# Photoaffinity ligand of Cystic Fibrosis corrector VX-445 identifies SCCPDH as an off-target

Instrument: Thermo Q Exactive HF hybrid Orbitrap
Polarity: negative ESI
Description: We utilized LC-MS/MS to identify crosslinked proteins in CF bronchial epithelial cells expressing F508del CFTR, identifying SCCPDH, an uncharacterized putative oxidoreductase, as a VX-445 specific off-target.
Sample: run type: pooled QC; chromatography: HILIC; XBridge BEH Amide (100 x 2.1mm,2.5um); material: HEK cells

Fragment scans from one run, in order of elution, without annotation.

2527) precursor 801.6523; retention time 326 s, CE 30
78.9484 7.32%
83.9211 7.73%
128.9589 100.00%
129.9625 10.30%
129.9883 8.97%
212.9210 12.03%
296.8821 28.86%
363.9802 8.18%
380.8438 12.54%
389.1312 9.81%
464.8004 10.73%
511.3371 8.97%

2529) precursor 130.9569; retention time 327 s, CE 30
58.9220 100.00%
87.4560 84.23%

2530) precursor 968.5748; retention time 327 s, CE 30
120.9298 3.09%
128.9588 100.00%
212.9210 9.42%
296.8822 57.67%
380.8438 44.53%
464.8039 15.73%
548.7682 3.88%
578.0415 3.15%

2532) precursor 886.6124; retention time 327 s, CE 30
115.8804 3.94%
128.9588 100.00%
130.9571 9.95%
163.0924 3.79%
172.9124 3.75%
212.9204 8.78%
296.8824 45.34%
298.8805 18.38%
303.3647 7.54%
371.2093 4.66%
380.7903 5.02%
380.8399 18.12%
382.8421 10.22%
464.8045 4.40%
532.5890 4.28%
710.2890 4.84%
844.4664 4.30%
870.3915 4.85%

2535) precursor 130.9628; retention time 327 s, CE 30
88.6464 100.00%
129.3983 99.71%

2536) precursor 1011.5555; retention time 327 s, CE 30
128.9589 100.00%
164.9961 13.34%
170.9158 13.35%
212.9207 17.33%
296.8822 29.42%
464.8062 18.75%
464.9980 13.55%
482.7161 14.69%
762.4823 18.80%
780.6105 15.49%

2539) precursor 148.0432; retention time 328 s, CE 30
67.2727 78.03%
69.1352 82.08%
70.7105 100.00%
89.3941 89.99%
97.2705 82.08%
104.1827 75.49%
116.3924 89.55%

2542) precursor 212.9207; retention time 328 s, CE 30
52.4437 22.22%
67.7678 23.78%
91.2336 21.59%
105.0454 23.88%
128.9586 100.00%
173.8365 22.23%
187.7138 22.40%

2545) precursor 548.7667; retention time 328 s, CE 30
67.0152 2.20%
128.9588 100.00%
144.9468 2.11%
212.9208 16.21%
230.8283 2.13%
296.8822 11.73%

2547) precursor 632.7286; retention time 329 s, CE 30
76.0486 2.51%
106.0228 2.97%
128.9588 100.00%
212.9212 13.39%
213.8622 2.97%
296.8828 29.37%
303.3599 3.84%
458.8716 2.92%

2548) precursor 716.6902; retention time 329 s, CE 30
50.9116 2.96%
128.9589 100.00%
212.9200 17.09%
296.8823 47.66%
380.8450 7.95%

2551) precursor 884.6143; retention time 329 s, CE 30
128.9588 100.00%
212.9199 17.94%
293.0905 6.92%
296.8822 75.68%
380.8430 38.60%
634.9008 7.78%

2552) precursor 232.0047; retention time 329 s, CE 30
59.5624 5.42%
100.0405 6.72%
148.0430 100.00%
220.6737 6.10%

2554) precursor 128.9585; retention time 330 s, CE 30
53.2476 77.78%
54.2152 73.14%
62.6291 75.10%
66.0468 86.91%
74.3123 89.31%
77.6426 100.00%
94.5525 83.89%

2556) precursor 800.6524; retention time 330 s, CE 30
81.0354 6.81%
126.9371 7.47%
128.9590 100.00%
202.8288 7.48%
212.9208 17.09%
296.8824 81.05%
303.3563 13.73%
377.1464 7.50%
380.8434 20.72%

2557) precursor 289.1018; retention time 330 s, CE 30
95.9511 100.00%
123.9723 91.51%
157.9010 94.27%
184.0858 96.39%

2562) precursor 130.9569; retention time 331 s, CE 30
71.0485 81.10%
76.5221 100.00%
76.5805 81.64%
78.8791 81.93%
80.9230 96.44%
84.6049 82.47%

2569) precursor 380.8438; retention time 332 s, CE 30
51.0358 11.46%
128.9590 100.00%
209.0546 29.52%
303.3428 23.56%
337.3506 12.38%

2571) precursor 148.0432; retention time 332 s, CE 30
55.1394 86.43%
79.7551 94.29%
98.1414 100.00%

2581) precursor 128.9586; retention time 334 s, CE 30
67.4918 88.23%
112.5748 100.00%

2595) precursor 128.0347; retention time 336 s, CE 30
50.8033 18.09%
52.6847 21.98%
52.7593 20.72%
57.5413 18.93%
82.2953 21.83%
88.7657 23.19%
97.4034 20.30%
128.0346 100.00%

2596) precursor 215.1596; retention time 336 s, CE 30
59.0136 52.93%
101.0241 2.21%
152.1193 100.00%
166.9915 2.38%
194.9883 2.88%

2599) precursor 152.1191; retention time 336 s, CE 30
59.0136 100.00%
152.1192 11.28%

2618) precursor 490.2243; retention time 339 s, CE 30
95.0064 10.42%
110.0240 99.61%
128.0340 35.99%
145.9659 10.85%
236.9467 11.21%
240.0506 91.41%
302.0505 100.00%
320.0614 16.31%

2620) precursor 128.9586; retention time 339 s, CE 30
53.8805 100.00%
79.7161 97.51%
90.8950 94.19%
112.5237 85.21%
121.4058 95.65%

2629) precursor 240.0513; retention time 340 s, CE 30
110.0240 100.00%
128.0344 15.10%
240.0511 3.37%

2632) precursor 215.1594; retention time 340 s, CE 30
59.0136 60.06%
89.0247 8.35%
121.0989 6.31%
128.9949 6.35%
152.1194 100.00%
166.9924 11.88%
194.9876 12.98%
211.9845 7.44%
212.0071 5.70%

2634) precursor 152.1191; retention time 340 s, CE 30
59.0136 100.00%
83.7043 2.12%
84.4481 2.23%
104.9952 3.98%
152.1192 13.32%

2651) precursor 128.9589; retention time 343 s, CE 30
65.1053 92.14%
83.6523 95.91%
114.0264 100.00%

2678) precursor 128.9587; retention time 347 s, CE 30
54.5185 88.04%
75.4028 97.80%
98.1497 96.09%
98.9162 100.00%
121.5623 98.34%
